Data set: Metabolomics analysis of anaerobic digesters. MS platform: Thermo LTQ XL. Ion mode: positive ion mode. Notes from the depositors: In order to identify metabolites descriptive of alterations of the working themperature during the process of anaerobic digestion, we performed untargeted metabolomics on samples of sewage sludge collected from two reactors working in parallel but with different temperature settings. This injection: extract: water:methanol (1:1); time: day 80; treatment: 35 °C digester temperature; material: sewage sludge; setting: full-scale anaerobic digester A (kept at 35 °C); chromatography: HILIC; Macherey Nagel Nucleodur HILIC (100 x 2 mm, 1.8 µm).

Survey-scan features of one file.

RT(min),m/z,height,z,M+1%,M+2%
20.33,117.113,1.2e4,-,-,-
20.33,212.086,9.3e3,-,-,-
20.35,164.140,1.4e4,-,-,-
20.35,193.142,8.8e3,-,-,-
20.35,261.130,7.3e3,-,-,-
20.36,326.067,1.2e4,-,-,-
20.36,199.001,7.8e3,-,-,-
20.38,170.128,2.1e4,-,-,-
20.38,150.094,1.6e4,-,-,-
20.38,338.967,7.6e3,-,-,-
20.38,198.950,7.4e3,-,-,-
20.38,278.955,7.4e3,-,-,-
20.38,66.149,7.4e3,-,-,-
20.38,289.112,7.3e3,-,-,-
20.39,64.015,3.3e5,-,-,-
20.39,104.992,1.1e4,-,-,-
20.39,153.089,9.0e3,-,-,-
20.41,165.109,2.7e5,-,-,-
20.41,398.002,1.2e4,-,-,-
20.41,164.140,1.2e4,-,-,-
20.42,164.106,4.4e4,-,-,-
20.42,131.162,8.3e3,-,-,-
20.44,167.110,8.2e3,-,-,-
20.45,164.097,1.1e4,-,-,-
20.45,204.016,8.7e3,-,-,-
20.45,503.375,7.3e3,-,-,-
20.47,326.068,1.1e4,-,-,-
20.48,164.079,1.6e4,-,-,-
20.48,164.140,1.6e4,-,-,-
20.48,459.351,9.6e3,-,-,-
20.48,261.130,9.2e3,-,-,-
20.50,77.071,1.1e4,-,-,-
20.51,164.113,5.7e4,-,-,-
20.51,158.985,8.7e3,-,-,-
20.51,98.975,8.1e3,-,-,-
20.51,172.152,7.4e3,-,-,-
20.53,112.895,2.2e4,-,-,-
20.54,286.122,1.1e4,-,-,-
20.54,213.934,9.1e3,-,-,-
20.56,98.975,8.3e3,-,-,-
20.57,114.091,1.6e4,-,-,-
20.57,104.107,1.1e4,-,-,-
20.57,56.049,8.4e3,-,-,-
20.59,104.992,1.0e4,-,-,-
20.59,267.172,1.0e4,-,-,-
20.60,59.059,3.2e4,-,-,-
20.60,120.966,2.2e4,-,-,-
20.62,81.987,2.6e4,-,-,-
20.62,326.067,1.3e4,-,-,-
20.65,164.124,1.1e4,-,-,-
20.65,415.324,7.4e3,-,-,-
20.68,114.091,1.1e4,-,-,-
20.69,286.122,1.5e4,-,-,-
20.69,166.112,1.3e4,-,-,-
20.69,204.141,1.2e4,-,-,-
20.69,326.065,1.2e4,-,-,-
20.69,243.287,1.0e4,-,-,-
20.72,117.113,1.7e4,-,-,-
20.74,325.072,1.7e4,-,-,-
20.74,96.921,1.1e4,-,-,-
20.74,158.985,1.0e4,-,-,-
20.75,164.106,8.1e4,-,-,-
20.75,81.987,2.7e4,-,-,-
20.75,286.106,1.7e4,-,-,-
20.75,288.117,1.3e4,-,-,-
20.77,165.115,1.4e4,-,-,-
20.77,138.938,8.0e3,-,-,-
20.78,112.895,2.2e4,-,-,-
20.78,151.096,9.4e3,-,-,-
20.81,330.336,8.9e3,-,-,-
20.83,306.263,1.1e4,-,-,-
20.83,82.970,9.4e3,-,-,-
20.83,212.086,8.4e3,-,-,-
20.83,95.060,7.8e3,-,-,-
20.84,165.109,2.7e5,1,6,-
20.84,287.116,1.2e5,-,-,-
20.84,164.117,1.7e4,-,-,-
20.84,325.072,1.1e4,-,-,-
20.84,208.990,7.4e3,-,-,-
20.86,118.086,3.8e4,-,-,-
20.92,268.103,1.8e4,-,-,-
20.93,165.109,2.7e5,-,-,-
20.93,81.987,2.7e4,-,-,-
20.93,326.068,1.3e4,-,-,-
20.95,105.042,1.1e4,-,-,-
20.96,256.964,1.6e4,-,-,-
20.96,95.060,8.6e3,-,-,-
20.98,146.099,1.4e4,-,-,-
20.98,131.162,1.0e4,-,-,-
20.98,164.140,8.0e3,-,-,-
21.02,77.071,1.2e4,-,-,-
21.02,194.117,7.9e3,-,-,-
21.02,158.985,7.4e3,-,-,-
21.04,364.091,2.0e4,-,-,-
21.04,109.076,8.6e3,-,-,-
21.05,165.109,3.2e5,-,-,-
21.05,140.001,1.4e5,-,-,-
21.05,218.996,7.5e3,-,-,-
21.07,325.072,1.7e4,-,-,-
21.07,370.331,8.4e3,-,-,-
21.08,286.107,2.4e4,-,-,-
21.08,164.095,8.7e3,-,-,-
21.10,358.367,1.3e4,-,-,-
21.10,151.096,1.0e4,-,-,-
21.10,193.143,7.3e3,-,-,-
21.11,60.044,9.4e3,-,-,-
21.13,150.094,1.6e4,-,-,-
21.13,60.045,1.1e4,-,-,-
21.13,208.990,7.3e3,-,-,-
21.16,288.117,1.1e4,-,-,-
21.16,289.113,9.4e3,-,-,-
21.17,165.109,2.6e5,-,-,-
21.17,286.120,3.0e4,-,-,-
21.17,382.028,1.1e4,-,-,-
21.17,567.328,9.1e3,-,-,-
21.19,64.015,3.0e5,-,-,-
21.19,286.122,1.3e4,-,-,-
21.20,146.093,1.6e4,-,-,-
21.20,330.336,1.3e4,-,-,-
21.20,449.216,7.3e3,-,-,-
21.22,325.072,1.6e4,-,-,-
21.22,138.938,8.1e3,-,-,-
21.23,164.079,1.6e4,-,-,-
21.23,123.089,8.7e3,-,-,-
21.25,164.140,1.6e4,-,-,-
21.26,164.103,2.9e4,-,-,-
21.26,183.047,1.1e4,-,-,-
21.31,60.057,9.4e3,-,-,-
21.34,164.118,1.6e4,-,-,-
21.37,81.987,2.5e4,-,-,-
21.37,268.098,2.3e4,-,-,-
21.37,479.278,1.6e4,-,-,-
21.37,104.992,1.1e4,-,-,-
21.37,406.202,1.1e4,-,-,-
21.37,105.042,1.0e4,-,-,-
21.37,207.159,1.0e4,-,-,-
21.38,325.072,1.5e4,-,-,-
21.38,354.941,8.5e3,-,-,-
21.38,166.116,8.1e3,-,-,-
21.40,194.555,7.4e3,-,-,-
21.43,288.117,1.6e4,-,-,-
21.43,326.067,1.5e4,-,-,-
21.43,289.113,7.4e3,-,-,-
21.44,164.140,1.2e4,-,-,-
21.44,81.044,8.8e3,-,-,-
21.46,164.114,4.5e4,-,-,-
21.47,178.125,2.5e4,-,-,-
21.47,224.128,8.1e3,-,-,-
21.47,151.096,7.6e3,-,-,-
21.47,164.125,7.4e3,-,-,-
21.49,325.069,9.6e3,-,-,-
21.50,165.109,2.8e5,-,-,-
21.50,364.091,1.4e4,-,-,-
21.53,164.100,1.5e4,-,-,-
21.56,183.047,1.1e4,-,-,-
21.58,112.895,2.3e4,-,-,-
21.58,167.110,1.2e4,-,-,-
21.59,286.119,2.5e4,-,-,-
21.59,267.172,1.2e4,-,-,-
21.59,356.352,8.1e3,-,-,-
21.59,131.162,7.7e3,-,-,-
21.61,165.109,3.1e5,-,-,-
21.61,286.108,2.0e4,-,-,-
21.61,146.094,1.9e4,-,-,-
21.61,289.113,9.5e3,-,-,-
21.61,83.060,9.0e3,-,-,-
21.61,247.209,8.1e3,-,-,-
21.62,120.966,2.0e4,-,-,-
21.62,326.068,1.4e4,-,-,-
21.64,138.938,8.2e3,-,-,-
21.64,382.028,8.2e3,-,-,-
21.65,155.154,7.4e3,-,-,-
21.67,192.141,4.8e4,-,-,-
21.67,268.103,1.6e4,-,-,-
21.68,114.091,2.1e4,-,-,-
21.70,158.996,3.1e4,-,-,-
21.70,178.125,2.4e4,-,-,-
21.70,286.105,1.8e4,-,-,-
21.70,546.398,9.2e3,-,-,-
21.71,64.015,2.6e5,-,-,-
21.71,166.112,2.0e4,-,-,-
21.71,455.347,1.5e4,-,-,-
21.71,507.328,1.3e4,-,-,-
21.71,194.117,1.2e4,-,-,-
21.71,260.044,7.7e3,-,-,-
21.73,165.109,3.4e5,1,5,-
21.76,242.087,1.6e4,-,-,-
21.77,60.044,3.7e5,-,-,-
21.77,59.059,2.7e4,-,-,-
21.80,81.987,2.5e4,-,-,-
21.82,64.015,2.7e5,-,-,-
21.82,164.106,7.3e4,-,-,-
21.83,96.921,9.3e3,-,-,-
21.85,104.107,8.5e3,-,-,-
21.85,222.005,7.7e3,-,-,-
21.86,164.099,1.7e4,-,-,-
21.88,140.001,1.2e5,1,5,-
21.91,64.015,2.7e5,-,-,-
21.91,118.086,4.9e4,-,-,-
21.91,164.100,1.7e4,-,-,-
